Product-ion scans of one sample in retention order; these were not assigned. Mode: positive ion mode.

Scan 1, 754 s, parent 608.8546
peak_mz <- c(200.9528, 336.9299, 226.9546, 265.9668, 430.9278, 378.8958, 270.9818, 227.9564, 333.9607, 401.9395)
h <- c(100, 95, 71, 58, 31, 29, 26, 25, 25, 25)

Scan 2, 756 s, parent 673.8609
peak_mz <- c(226.9518, 265.9622, 200.9520, 362.9247, 336.9243, 158.9616, 249.0682, 566.8925, 242.9285, 401.9509)
h <- c(100, 85, 75, 59, 48, 29, 23, 23, 22, 22)

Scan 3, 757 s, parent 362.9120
peak_mz <- c(158.9623, 226.9481, 227.9551, 240.0555, 230.0576, 242.0501, 90.9770, 240.0818, 231.0597, 361.2659)
h <- c(100, 29, 17, 16, 14, 14, 13, 12, 11, 11)

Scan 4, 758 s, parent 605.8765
peak_mz <- c(200.9717, 226.9752, 265.9876, 603.4695, 336.9634, 197.9951, 356.9934, 197.0972, 266.9913, 162.0615)
h <- c(100, 56, 33, 27, 25, 23, 20, 19, 19, 19)

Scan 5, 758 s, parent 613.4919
peak_mz <- c(121.0726, 135.0170, 542.4825, 611.5324, 158.9757, 242.9562, 271.0070, 291.3101, 298.9448, 543.5261)
h <- c(100, 85, 84, 82, 78, 73, 73, 73, 73, 70)

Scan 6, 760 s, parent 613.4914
peak_mz <- c(226.9745, 517.5300, 129.9973, 295.2188, 542.4675, 150.1425, 271.0026, 265.9941, 295.1812, 383.1230)
h <- c(100, 91, 84, 84, 78, 74, 72, 71, 71, 70)

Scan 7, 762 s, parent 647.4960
peak_mz <- c(613.5070, 614.5165, 629.5013, 239.9588, 559.4222, 615.5128, 242.9201, 221.1086, 630.5076, 613.6077)
h <- c(100, 52, 37, 15, 15, 13, 13, 11, 11, 11)

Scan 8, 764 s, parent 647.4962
peak_mz <- c(613.5325, 226.9514, 629.5271, 614.5380, 615.5284, 630.5343, 559.4391, 200.9571, 561.3743, 451.2366)
h <- c(100, 63, 58, 57, 29, 29, 24, 19, 18, 17)

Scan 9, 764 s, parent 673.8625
peak_mz <- c(200.9583, 265.9707, 336.9314, 226.9563, 158.9658, 472.9122, 294.9475, 469.9096, 333.9583, 447.9283)
h <- c(100, 76, 65, 58, 49, 27, 26, 22, 21, 21)

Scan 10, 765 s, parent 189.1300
peak_mz <- c(134.1096, 149.1362, 135.1160, 144.0920, 160.1123, 172.1125, 130.0756, 174.1283, 173.1244, 159.1040)
h <- c(100, 33, 14, 13, 12, 11, 11, 9, 9, 8)

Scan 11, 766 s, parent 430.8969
peak_mz <- c(158.9893, 226.9888, 227.9914, 176.9969, 90.9899, 235.1695, 428.3783, 91.9913, 159.9914, 301.1550)
h <- c(100, 25, 12, 4, 4, 4, 4, 4, 4, 4)

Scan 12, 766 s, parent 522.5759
peak_mz <- c(226.9875, 158.9879, 200.9846, 507.6162, 422.4159, 315.0940, 379.8185, 208.1801, 255.2904, 519.8776)
h <- c(100, 68, 65, 65, 57, 55, 54, 52, 51, 51)

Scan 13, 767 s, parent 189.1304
peak_mz <- c(134.1187, 149.1435, 148.1372, 174.1573, 160.1346, 135.1174, 146.1207, 150.1455, 159.1200, 173.1350)
h <- c(100, 46, 17, 15, 15, 14, 14, 14, 14, 13)

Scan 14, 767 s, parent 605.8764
peak_mz <- c(200.9844, 226.9864, 266.0061, 130.0097, 158.9874, 336.9846, 199.0724, 235.1725, 249.2274, 603.6271)
h <- c(100, 76, 48, 37, 35, 26, 19, 18, 17, 15)

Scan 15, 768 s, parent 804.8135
peak_mz <- c(226.9730, 362.9636, 430.9572, 566.9415, 158.9782, 702.9252, 498.9515, 770.9319, 771.9306, 447.9576)
h <- c(100, 50, 42, 31, 29, 28, 24, 23, 21, 21)

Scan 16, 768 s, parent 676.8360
peak_mz <- c(336.9624, 404.9506, 226.9702, 265.9871, 540.9380, 379.9536, 472.9479, 498.9670, 362.9626, 446.9304)
h <- c(100, 80, 63, 54, 36, 28, 28, 26, 26, 26)

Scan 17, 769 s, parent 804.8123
peak_mz <- c(226.9529, 430.9165, 362.9270, 702.8740, 363.9381, 158.9596, 465.2232, 689.6167, 566.8879, 462.8835)
h <- c(100, 66, 37, 24, 19, 19, 19, 19, 17, 17)

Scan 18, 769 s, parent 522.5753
peak_mz <- c(226.9528, 270.3136, 200.9463, 313.1207, 341.1808, 259.0820, 317.2049, 253.1358, 404.9235, 520.8874)
h <- c(100, 95, 77, 76, 71, 68, 65, 62, 57, 50)

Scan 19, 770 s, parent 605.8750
peak_mz <- c(200.9527, 226.9512, 265.9597, 158.9634, 336.9283, 129.9864, 333.2177, 232.9271, 221.9682, 301.2098)
h <- c(100, 99, 57, 51, 46, 31, 24, 23, 23, 23)

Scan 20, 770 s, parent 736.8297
peak_mz <- c(226.9481, 362.9243, 430.9159, 158.9625, 702.8653, 634.8683, 294.9349, 498.9038, 566.8785, 158.9859)
h <- c(100, 44, 40, 28, 28, 25, 20, 18, 16, 15)

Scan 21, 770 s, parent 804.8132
peak_mz <- c(226.9506, 362.9252, 158.9610, 566.8846, 430.9123, 498.9001, 294.9341, 634.8677, 620.9993, 635.8713)
h <- c(100, 35, 25, 23, 23, 23, 19, 15, 14, 13)

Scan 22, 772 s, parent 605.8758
peak_mz <- c(265.9599, 336.9259, 226.9501, 472.9075, 158.9604, 469.9516, 200.9541, 401.9314, 430.9124, 404.9144)
h <- c(100, 77, 46, 42, 37, 35, 26, 25, 25, 24)

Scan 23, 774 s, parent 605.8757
peak_mz <- c(200.9481, 265.9625, 226.9498, 336.9297, 129.9868, 197.9707, 242.9187, 158.9605, 305.9967, 603.4370)
h <- c(100, 51, 46, 33, 22, 21, 19, 15, 15, 14)

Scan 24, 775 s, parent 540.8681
peak_mz <- c(200.9489, 226.9477, 197.9732, 129.9832, 284.2893, 336.9290, 497.3328, 363.9249, 405.1129, 272.1143)
h <- c(100, 40, 28, 26, 19, 15, 15, 15, 14, 14)

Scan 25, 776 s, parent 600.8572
peak_mz <- c(226.9482, 362.9253, 430.9113, 158.9622, 566.8837, 294.9448, 498.9101, 200.9495, 136.1234, 502.8932)
h <- c(100, 46, 41, 27, 27, 25, 16, 16, 12, 12)

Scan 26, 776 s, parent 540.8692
peak_mz <- c(200.9480, 226.9493, 158.9620, 129.9864, 189.1658, 228.9663, 171.9933, 148.9287, 265.9680, 106.9459)
h <- c(100, 36, 32, 28, 22, 21, 21, 20, 17, 16)

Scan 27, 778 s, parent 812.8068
peak_mz <- c(226.9502, 150.1260, 151.1314, 158.9586, 401.9357, 608.8702, 372.9777, 265.9614, 540.8843, 153.1376)
h <- c(100, 57, 31, 27, 27, 26, 22, 21, 21, 18)

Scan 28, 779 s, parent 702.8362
peak_mz <- c(226.9492, 362.9238, 430.9102, 294.9360, 158.9632, 227.9497, 498.8995, 363.9212, 228.9537, 566.8967)
h <- c(100, 19, 16, 12, 12, 5, 3, 3, 2, 2)

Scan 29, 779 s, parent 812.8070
peak_mz <- c(226.9491, 150.1253, 540.8766, 430.9112, 472.8936, 608.8655, 336.9199, 474.9150, 537.9030, 401.9455)
h <- c(100, 57, 43, 37, 29, 29, 24, 24, 23, 22)

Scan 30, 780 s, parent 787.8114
peak_mz <- c(226.9498, 430.9095, 362.9197, 158.9609, 447.8892, 201.9519, 500.9061, 311.9262, 184.0680, 244.9335)
h <- c(100, 31, 17, 17, 16, 16, 15, 14, 14, 13)

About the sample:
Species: Acropora yongei
MS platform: maXis
Extract: 70% methanol
Material: coral tissue extract
Method: C18 UPLC, positive ESI, maXis Q-TOF
Study: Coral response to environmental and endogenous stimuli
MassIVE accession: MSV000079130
